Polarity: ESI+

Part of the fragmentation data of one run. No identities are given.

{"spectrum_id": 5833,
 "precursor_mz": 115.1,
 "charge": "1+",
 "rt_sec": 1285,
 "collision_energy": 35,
 "mzs": [74.0,81.1,82.1,83.0,83.9],
 "intensities": [100,2,4,7,3]}

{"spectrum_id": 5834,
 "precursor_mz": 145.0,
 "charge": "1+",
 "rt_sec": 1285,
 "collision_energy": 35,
 "mzs": [102.2,103.9],
 "intensities": [25,100]}

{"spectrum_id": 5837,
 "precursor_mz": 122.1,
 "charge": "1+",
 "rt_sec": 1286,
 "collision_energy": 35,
 "mzs": [93.2,94.0,104.0],
 "intensities": [3,3,100]}

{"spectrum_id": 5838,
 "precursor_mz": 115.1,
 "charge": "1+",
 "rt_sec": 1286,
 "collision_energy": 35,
 "mzs": [74.0,80.6,82.4,83.1],
 "intensities": [100,2,4,7]}

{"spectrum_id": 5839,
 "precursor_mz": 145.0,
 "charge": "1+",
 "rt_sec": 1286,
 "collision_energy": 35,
 "mzs": [102.1,103.9],
 "intensities": [21,100]}

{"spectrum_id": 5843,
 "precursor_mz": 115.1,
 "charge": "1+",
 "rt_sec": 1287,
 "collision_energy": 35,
 "mzs": [73.9,83.1],
 "intensities": [100,4]}

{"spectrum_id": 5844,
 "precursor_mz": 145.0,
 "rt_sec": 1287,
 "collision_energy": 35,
 "mzs": [102.2,103.9],
 "intensities": [17,100]}

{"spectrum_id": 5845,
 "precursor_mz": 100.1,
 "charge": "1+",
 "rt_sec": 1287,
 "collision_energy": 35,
 "mzs": [59.0,59.8,65.6,66.2],
 "intensities": [26,100,2,2]}

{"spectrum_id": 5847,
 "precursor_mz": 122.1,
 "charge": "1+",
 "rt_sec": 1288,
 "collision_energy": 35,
 "mzs": [93.0,104.0,105.1],
 "intensities": [5,100,3]}

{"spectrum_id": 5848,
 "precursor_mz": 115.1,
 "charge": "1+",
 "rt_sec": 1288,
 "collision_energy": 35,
 "mzs": [73.9,83.0],
 "intensities": [100,3]}

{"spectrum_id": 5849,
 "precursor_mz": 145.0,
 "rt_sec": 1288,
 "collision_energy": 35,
 "mzs": [102.2,104.0],
 "intensities": [16,100]}

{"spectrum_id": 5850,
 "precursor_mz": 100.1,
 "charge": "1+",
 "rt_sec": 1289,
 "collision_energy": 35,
 "mzs": [58.8,60.0,63.3,65.2,66.1,67.0],
 "intensities": [31,100,2,3,4,3]}

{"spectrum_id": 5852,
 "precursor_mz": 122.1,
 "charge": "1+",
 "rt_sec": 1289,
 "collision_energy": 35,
 "mzs": [93.0,94.2,104.1],
 "intensities": [3,2,100]}

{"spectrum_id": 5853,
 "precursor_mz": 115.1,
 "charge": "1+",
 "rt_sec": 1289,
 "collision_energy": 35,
 "mzs": [74.1,81.2,82.2,83.2],
 "intensities": [100,2,2,6]}

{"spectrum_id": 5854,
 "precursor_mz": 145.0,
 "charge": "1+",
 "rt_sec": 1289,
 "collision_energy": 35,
 "mzs": [100.0,102.1,104.0],
 "intensities": [2,14,100]}

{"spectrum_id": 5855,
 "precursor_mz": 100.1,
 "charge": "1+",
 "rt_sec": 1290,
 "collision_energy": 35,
 "mzs": [58.7,59.9,66.6],
 "intensities": [28,100,2]}

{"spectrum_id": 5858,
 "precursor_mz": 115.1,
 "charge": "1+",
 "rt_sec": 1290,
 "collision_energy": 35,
 "mzs": [74.0,82.9],
 "intensities": [100,4]}

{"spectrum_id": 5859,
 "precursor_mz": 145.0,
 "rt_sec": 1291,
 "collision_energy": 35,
 "mzs": [99.9,102.1,103.8],
 "intensities": [9,12,100]}

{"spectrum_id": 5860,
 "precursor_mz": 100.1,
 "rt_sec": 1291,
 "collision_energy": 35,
 "mzs": [58.8,60.0,63.4,64.7,65.5,66.6,67.7],
 "intensities": [32,100,4,3,4,7,4]}

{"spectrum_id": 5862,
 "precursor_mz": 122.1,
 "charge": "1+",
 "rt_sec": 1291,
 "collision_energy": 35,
 "mzs": [81.5,102.1,104.0],
 "intensities": [3,34,100]}

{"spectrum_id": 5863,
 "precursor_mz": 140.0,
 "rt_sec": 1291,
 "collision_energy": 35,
 "mzs": [96.0,98.0,98.9,111.0,121.1],
 "intensities": [29,10,100,3,3]}

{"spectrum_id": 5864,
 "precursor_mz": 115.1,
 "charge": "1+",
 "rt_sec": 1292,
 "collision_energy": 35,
 "mzs": [74.0,83.1,93.5,94.6],
 "intensities": [100,4,5,3]}

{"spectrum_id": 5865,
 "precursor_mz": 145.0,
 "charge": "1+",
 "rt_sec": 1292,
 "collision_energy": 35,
 "mzs": [88.1,99.1,100.0,101.0,102.1,103.8,123.8,127.1,128.0],
 "intensities": [2,2,63,6,16,100,3,2,2]}

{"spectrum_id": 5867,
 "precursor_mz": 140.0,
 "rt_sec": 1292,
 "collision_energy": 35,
 "mzs": [95.2,96.1,97.1,98.0,98.9,111.0,112.1,114.0,118.7,119.7,121.0,122.1],
 "intensities": [4,50,8,54,100,5,3,2,18,10,8,3]}

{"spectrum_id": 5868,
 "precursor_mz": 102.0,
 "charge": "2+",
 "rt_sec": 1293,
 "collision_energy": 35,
 "mzs": [60.0,81.6,90.4],
 "intensities": [3,100,9]}

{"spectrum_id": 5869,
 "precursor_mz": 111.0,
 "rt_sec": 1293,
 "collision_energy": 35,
 "mzs": [89.5,90.5,98.5,99.6],
 "intensities": [100,38,6,5]}

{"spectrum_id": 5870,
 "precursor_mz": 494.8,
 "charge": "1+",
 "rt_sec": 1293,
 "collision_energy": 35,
 "mzs": [352.2,353.2,383.2,439.2,453.7,470.8,471.7,476.2,477.2,485.8],
 "intensities": [2,7,4,30,100,3,8,14,5,3]}

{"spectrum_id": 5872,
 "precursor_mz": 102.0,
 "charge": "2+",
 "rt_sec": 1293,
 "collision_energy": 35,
 "mzs": [81.5,90.4],
 "intensities": [100,8]}

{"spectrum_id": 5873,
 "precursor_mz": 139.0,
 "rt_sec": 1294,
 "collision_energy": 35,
 "mzs": [94.1,96.1,97.1,98.0,98.9,117.8,118.7,121.1],
 "intensities": [2,4,2,100,19,6,5,3]}

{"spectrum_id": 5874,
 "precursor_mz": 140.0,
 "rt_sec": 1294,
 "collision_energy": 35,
 "mzs": [95.2,96.0,97.1,98.0,98.9,111.1,112.0,118.6,119.7,121.1,122.0],
 "intensities": [3,24,8,78,100,4,3,20,8,7,4]}

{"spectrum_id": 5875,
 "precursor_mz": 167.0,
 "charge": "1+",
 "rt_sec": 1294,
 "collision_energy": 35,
 "mzs": [125.9],
 "intensities": [100]}

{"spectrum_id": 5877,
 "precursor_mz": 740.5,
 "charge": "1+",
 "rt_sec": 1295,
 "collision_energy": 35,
 "mzs": [599.5,600.1],
 "intensities": [100,4]}

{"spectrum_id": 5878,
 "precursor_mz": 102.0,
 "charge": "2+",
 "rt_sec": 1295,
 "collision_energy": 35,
 "mzs": [81.6,90.4],
 "intensities": [100,8]}

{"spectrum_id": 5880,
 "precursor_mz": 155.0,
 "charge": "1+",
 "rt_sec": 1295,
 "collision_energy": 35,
 "mzs": [114.0,134.0],
 "intensities": [100,5]}

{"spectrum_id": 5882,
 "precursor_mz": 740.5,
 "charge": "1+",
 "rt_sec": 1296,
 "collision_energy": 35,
 "mzs": [598.9,599.5,600.1],
 "intensities": [4,100,2]}

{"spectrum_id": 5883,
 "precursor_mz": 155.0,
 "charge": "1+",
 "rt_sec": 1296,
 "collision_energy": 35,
 "mzs": [113.9,134.0],
 "intensities": [100,3]}

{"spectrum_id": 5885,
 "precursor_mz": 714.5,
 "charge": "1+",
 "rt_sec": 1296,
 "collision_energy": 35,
 "mzs": [573.4,574.2],
 "intensities": [100,3]}

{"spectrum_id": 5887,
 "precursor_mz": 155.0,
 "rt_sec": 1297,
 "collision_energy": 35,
 "mzs": [114.0,133.9,137.1],
 "intensities": [100,2,2]}

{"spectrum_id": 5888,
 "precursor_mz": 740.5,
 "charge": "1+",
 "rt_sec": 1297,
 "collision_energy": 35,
 "mzs": [599.5,600.1],
 "intensities": [100,2]}

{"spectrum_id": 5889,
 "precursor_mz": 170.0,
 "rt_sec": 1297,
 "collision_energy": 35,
 "mzs": [112.0,127.9,129.0,138.0,141.9,151.1,152.1,156.0],
 "intensities": [51,14,100,2,48,4,4,4]}
